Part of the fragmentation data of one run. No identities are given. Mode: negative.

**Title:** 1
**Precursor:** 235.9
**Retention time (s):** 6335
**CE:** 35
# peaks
(145.8 100) (191.9 12) (217.7 3)

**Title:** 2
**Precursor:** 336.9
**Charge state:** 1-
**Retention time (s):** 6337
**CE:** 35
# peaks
(146.9 14) (190.9 100) (262.9 8) (290.7 3) (292.8 63)

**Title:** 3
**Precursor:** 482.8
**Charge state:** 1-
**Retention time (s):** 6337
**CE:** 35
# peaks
(190.9 6) (292.9 3) (336.1 8) (336.8 100) (408.4 4) (409.0 3)
(438.8 7) (439.8 3) (455.8 3) (464.8 6)

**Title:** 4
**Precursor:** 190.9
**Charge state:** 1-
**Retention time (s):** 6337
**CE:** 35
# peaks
(146.9 100)

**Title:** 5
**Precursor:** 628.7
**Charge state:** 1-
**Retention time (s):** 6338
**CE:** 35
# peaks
(336.9 26) (482.0 16) (482.6 100) (538.7 8) (582.8 5) (584.7 11)
(593.0 5) (606.0 7) (606.6 5) (610.6 9)

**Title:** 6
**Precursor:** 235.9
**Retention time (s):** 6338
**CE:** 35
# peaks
(145.9 100) (191.7 6)

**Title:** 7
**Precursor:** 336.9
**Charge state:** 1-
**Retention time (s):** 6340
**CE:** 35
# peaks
(146.9 12) (190.9 100) (262.8 8) (290.8 4) (292.9 69) (319.8 2)

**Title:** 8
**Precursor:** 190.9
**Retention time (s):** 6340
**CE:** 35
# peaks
(146.9 100)

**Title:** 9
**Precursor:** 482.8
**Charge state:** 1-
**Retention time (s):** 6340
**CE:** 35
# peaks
(190.9 4) (292.7 4) (336.9 100) (409.0 8) (438.7 8) (451.7 3)
(455.8 4) (460.6 3) (461.3 2) (464.7 6)

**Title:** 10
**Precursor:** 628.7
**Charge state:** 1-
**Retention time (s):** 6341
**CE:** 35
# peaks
(336.7 35) (482.7 100) (538.7 9) (554.8 17) (566.6 7) (570.9 7)
(582.8 13) (584.6 17) (585.7 9) (610.6 13)

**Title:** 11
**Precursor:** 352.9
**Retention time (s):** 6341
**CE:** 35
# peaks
(190.8 10) (218.7 12) (262.8 100) (264.9 9) (306.9 13) (308.8 15)
(320.8 48) (334.8 44) (335.8 12) (352.8 6)

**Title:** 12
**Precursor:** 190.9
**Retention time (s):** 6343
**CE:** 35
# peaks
(146.8 100)

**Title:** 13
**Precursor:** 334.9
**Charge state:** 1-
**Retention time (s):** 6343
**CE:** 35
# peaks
(144.9 6) (188.8 51) (191.0 45) (245.0 5) (261.0 10) (288.9 13)
(290.8 100) (303.8 10) (304.9 6) (316.7 9)

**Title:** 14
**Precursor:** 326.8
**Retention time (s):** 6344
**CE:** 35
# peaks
(136.8 5) (180.9 100) (198.9 4) (236.8 4) (253.0 4) (280.7 6)
(282.8 51) (299.9 5) (308.8 9) (317.6 6)

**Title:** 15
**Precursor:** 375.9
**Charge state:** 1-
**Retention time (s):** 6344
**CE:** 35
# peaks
(272.2 5) (288.0 2) (288.8 2) (313.9 4) (330.0 12) (331.8 100)
(335.0 2) (335.9 2) (345.9 6) (357.8 11)

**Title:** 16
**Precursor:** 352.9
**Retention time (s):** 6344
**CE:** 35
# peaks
(262.9 100) (265.0 8) (291.3 8) (306.9 9) (309.0 20) (320.8 32)
(330.9 9) (332.8 8) (334.8 66) (335.8 14)

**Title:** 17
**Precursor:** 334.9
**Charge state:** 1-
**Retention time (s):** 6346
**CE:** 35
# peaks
(146.9 5) (188.9 46) (190.9 32) (261.0 9) (288.9 14) (290.8 100)
(303.9 5) (308.9 8) (316.8 9) (317.8 8)

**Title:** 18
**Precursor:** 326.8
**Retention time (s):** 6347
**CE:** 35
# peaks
(136.9 7) (180.9 100) (182.9 10) (252.8 7) (255.0 7) (281.2 4)
(282.8 62) (296.6 8) (299.9 6) (309.0 4)

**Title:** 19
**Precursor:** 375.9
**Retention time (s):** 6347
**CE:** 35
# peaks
(303.8 3) (313.9 10) (329.9 11) (331.9 100) (333.1 5) (339.5 4)
(347.8 3) (353.4 4) (357.9 9) (366.2 3)

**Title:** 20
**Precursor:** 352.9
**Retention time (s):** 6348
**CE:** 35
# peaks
(190.9 7) (218.9 11) (262.9 100) (264.9 12) (308.9 27) (320.9 38)
(334.7 48) (335.8 33) (350.9 8) (352.7 8)

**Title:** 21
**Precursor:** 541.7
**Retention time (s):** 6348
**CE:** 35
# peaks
(380.1 11) (435.8 50) (451.9 100) (453.5 14) (495.8 12) (497.0 41)
(497.8 60) (505.5 20) (513.3 10) (523.6 47)

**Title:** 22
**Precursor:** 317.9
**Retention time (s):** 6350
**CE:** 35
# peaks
(128.0 16) (171.9 100) (243.9 7) (245.9 2) (271.9 14) (273.9 37)
(287.9 15) (295.1 2) (297.3 3) (300.0 9)

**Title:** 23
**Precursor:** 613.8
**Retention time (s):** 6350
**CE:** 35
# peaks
(467.6 56) (523.8 100) (541.4 44) (567.8 82) (569.7 91) (570.8 37)
(582.9 53) (590.4 35) (591.4 47) (595.8 40)

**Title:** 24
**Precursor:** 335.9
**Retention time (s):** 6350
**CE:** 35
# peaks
(145.6 3) (189.9 35) (190.9 17) (261.9 11) (289.8 9) (291.9 100)
(303.8 5) (305.9 3) (317.7 16) (327.1 4)

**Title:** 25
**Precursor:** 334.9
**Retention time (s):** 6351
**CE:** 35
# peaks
(144.9 8) (146.9 8) (188.9 51) (191.0 53) (260.8 7) (289.0 23)
(290.9 100) (303.8 28) (316.8 14) (317.8 10)

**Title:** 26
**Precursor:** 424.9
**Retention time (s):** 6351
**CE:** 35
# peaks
(334.9 13) (336.8 87) (380.8 100) (381.8 21) (389.7 15) (392.7 28)
(395.3 17) (403.3 14) (406.9 63) (407.7 26)

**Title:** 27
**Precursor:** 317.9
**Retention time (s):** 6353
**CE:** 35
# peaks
(128.0 5) (171.9 100) (243.8 4) (245.8 3) (271.9 8) (273.9 40)
(287.7 9) (289.8 3) (298.2 6) (300.0 3)

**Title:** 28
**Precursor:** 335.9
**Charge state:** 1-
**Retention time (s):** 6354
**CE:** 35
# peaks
(145.9 7) (189.8 19) (190.9 21) (191.9 3) (262.0 4) (291.3 9)
(291.9 100) (303.9 8) (305.9 6) (317.9 18)

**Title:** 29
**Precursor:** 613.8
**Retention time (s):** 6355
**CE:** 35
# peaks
(522.7 23) (523.8 100) (565.5 32) (569.8 87) (570.7 44) (576.8 85)
(582.4 50) (595.6 59) (600.1 53) (604.5 23)

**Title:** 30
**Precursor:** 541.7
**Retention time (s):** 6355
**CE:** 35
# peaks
(435.8 47) (451.9 100) (478.9 21) (497.6 76) (510.7 23) (519.1 45)
(523.7 39) (526.5 22) (527.8 32) (532.1 27)

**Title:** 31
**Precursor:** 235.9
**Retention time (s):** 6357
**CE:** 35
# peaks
(145.9 100) (191.6 12)

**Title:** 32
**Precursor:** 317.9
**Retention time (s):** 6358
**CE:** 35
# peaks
(127.8 14) (171.9 100) (243.9 8) (262.4 3) (272.9 3) (273.8 40)
(287.9 10) (290.0 7) (290.9 3) (299.8 7)

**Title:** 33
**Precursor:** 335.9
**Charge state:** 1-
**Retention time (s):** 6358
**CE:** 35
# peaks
(190.0 28) (190.9 12) (261.8 16) (289.8 6) (291.3 11) (291.9 100)
(303.8 13) (305.8 6) (317.9 24) (335.7 9)

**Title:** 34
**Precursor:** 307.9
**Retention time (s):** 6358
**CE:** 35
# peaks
(161.8 2) (164.0 3) (199.1 3) (218.0 4) (220.0 3) (233.2 4)
(243.0 3) (263.8 100) (279.9 3) (289.8 24)

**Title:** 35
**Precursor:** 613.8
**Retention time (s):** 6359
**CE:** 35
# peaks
(467.9 46) (523.7 82) (568.6 79) (569.8 100) (571.1 36) (577.0 27)
(583.6 27) (591.8 30) (595.8 42) (605.3 53)

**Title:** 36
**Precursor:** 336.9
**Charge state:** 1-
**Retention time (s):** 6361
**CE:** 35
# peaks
(146.9 17) (190.9 100) (262.9 9) (290.9 12) (292.9 65) (305.9 3)
(306.8 4) (309.1 3) (318.8 5) (319.9 7)

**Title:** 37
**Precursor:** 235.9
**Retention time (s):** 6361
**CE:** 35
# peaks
(145.9 100) (191.3 8)

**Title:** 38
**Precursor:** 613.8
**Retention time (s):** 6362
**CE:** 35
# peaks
(507.9 26) (523.7 35) (539.8 42) (568.7 31) (569.7 100) (570.6 26)
(571.5 32) (591.4 40) (595.6 56) (600.1 36)

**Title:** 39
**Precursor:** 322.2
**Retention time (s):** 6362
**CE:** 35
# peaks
(221.5 26) (222.3 65) (237.1 55) (277.9 89) (278.8 58) (295.1 29)
(303.8 100) (306.3 62) (307.2 57) (322.3 67)

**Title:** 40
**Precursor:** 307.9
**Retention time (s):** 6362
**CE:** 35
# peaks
(217.8 6) (220.0 4) (254.1 6) (261.0 10) (263.0 17) (263.9 100)
(275.8 4) (277.9 5) (289.9 21) (290.8 9)

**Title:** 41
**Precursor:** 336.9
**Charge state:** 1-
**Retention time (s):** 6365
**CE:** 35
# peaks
(146.7 16) (190.9 100) (262.9 10) (290.8 5) (292.9 80) (318.8 5)
(319.8 8)

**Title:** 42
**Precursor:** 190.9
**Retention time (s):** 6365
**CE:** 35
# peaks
(146.9 100)

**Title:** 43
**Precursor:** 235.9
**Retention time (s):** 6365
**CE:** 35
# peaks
(101.9 3) (145.9 100) (191.5 3) (207.4 2)

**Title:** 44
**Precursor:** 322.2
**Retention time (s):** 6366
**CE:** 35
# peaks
(221.9 29) (233.8 21) (237.0 44) (278.1 83) (278.9 46) (291.8 45)
(303.8 64) (306.3 96) (307.3 100) (322.3 88)

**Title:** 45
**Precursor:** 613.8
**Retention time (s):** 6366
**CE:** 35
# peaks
(546.1 38) (552.8 34) (569.7 100) (570.6 93) (590.8 53) (595.8 54)
(599.8 47) (601.0 30) (604.3 45) (613.6 50)

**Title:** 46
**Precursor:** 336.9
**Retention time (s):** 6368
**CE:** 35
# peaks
(147.0 9) (190.9 100) (262.8 17) (290.8 9) (292.8 68) (305.8 4)
(318.8 6) (319.9 12)

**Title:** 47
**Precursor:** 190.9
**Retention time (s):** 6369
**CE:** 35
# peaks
(146.8 100)

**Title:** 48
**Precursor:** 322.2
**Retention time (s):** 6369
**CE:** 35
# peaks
(222.1 72) (276.0 32) (278.2 68) (279.3 20) (291.9 63) (294.2 43)
(303.9 100) (306.2 73) (307.3 52) (322.2 20)

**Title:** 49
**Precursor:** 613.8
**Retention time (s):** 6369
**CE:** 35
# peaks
(507.9 42) (523.7 62) (545.7 30) (569.0 80) (569.8 100) (578.0 46)
(582.1 32) (591.5 66) (593.0 44) (595.5 48)

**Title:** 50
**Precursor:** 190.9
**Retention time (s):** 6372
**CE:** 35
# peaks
(146.9 100)

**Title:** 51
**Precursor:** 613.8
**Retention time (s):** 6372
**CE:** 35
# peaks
(507.8 62) (539.7 45) (544.9 45) (569.8 66) (582.4 75) (583.7 53)
(592.2 100) (601.1 95) (603.8 55) (604.8 49)

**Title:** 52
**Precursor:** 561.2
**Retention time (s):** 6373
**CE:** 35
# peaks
(487.7 33) (508.0 32) (516.7 100) (517.6 53) (519.7 49) (524.9 44)
(533.8 33) (538.4 58) (543.6 32) (547.5 31)

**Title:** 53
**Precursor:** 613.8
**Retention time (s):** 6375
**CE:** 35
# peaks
(523.7 39) (524.9 29) (567.8 36) (569.7 100) (578.3 18) (585.3 55)
(586.5 23) (591.1 19) (600.2 57) (604.2 21)

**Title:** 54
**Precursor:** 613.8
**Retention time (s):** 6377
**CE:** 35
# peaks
(523.7 52) (547.3 75) (555.1 51) (569.1 77) (569.8 67) (578.5 51)
(585.7 34) (590.4 43) (592.1 80) (595.6 100)

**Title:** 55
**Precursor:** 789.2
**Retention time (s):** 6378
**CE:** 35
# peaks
(655.4 64) (682.1 42) (698.8 96) (743.4 44) (744.0 58) (744.7 71)
(753.1 62) (762.3 49) (770.4 70) (785.6 100)

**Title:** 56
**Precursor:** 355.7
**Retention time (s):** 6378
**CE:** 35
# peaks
(281.9 6) (283.9 16) (285.9 9) (310.0 6) (311.9 45) (327.8 4)
(336.8 6) (337.8 100) (355.6 15)

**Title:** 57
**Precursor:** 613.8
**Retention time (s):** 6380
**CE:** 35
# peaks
(523.9 29) (552.7 34) (560.6 76) (567.6 38) (568.6 34) (569.8 62)
(571.3 39) (582.7 100) (595.7 59) (598.3 68)

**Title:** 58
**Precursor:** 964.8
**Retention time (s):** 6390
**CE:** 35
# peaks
(946.6 100)

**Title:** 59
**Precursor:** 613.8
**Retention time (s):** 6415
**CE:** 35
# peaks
(517.0 100)

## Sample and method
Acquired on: LTQ-FT (Thermo Fisher Scientific)
This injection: a blank or control run
Study: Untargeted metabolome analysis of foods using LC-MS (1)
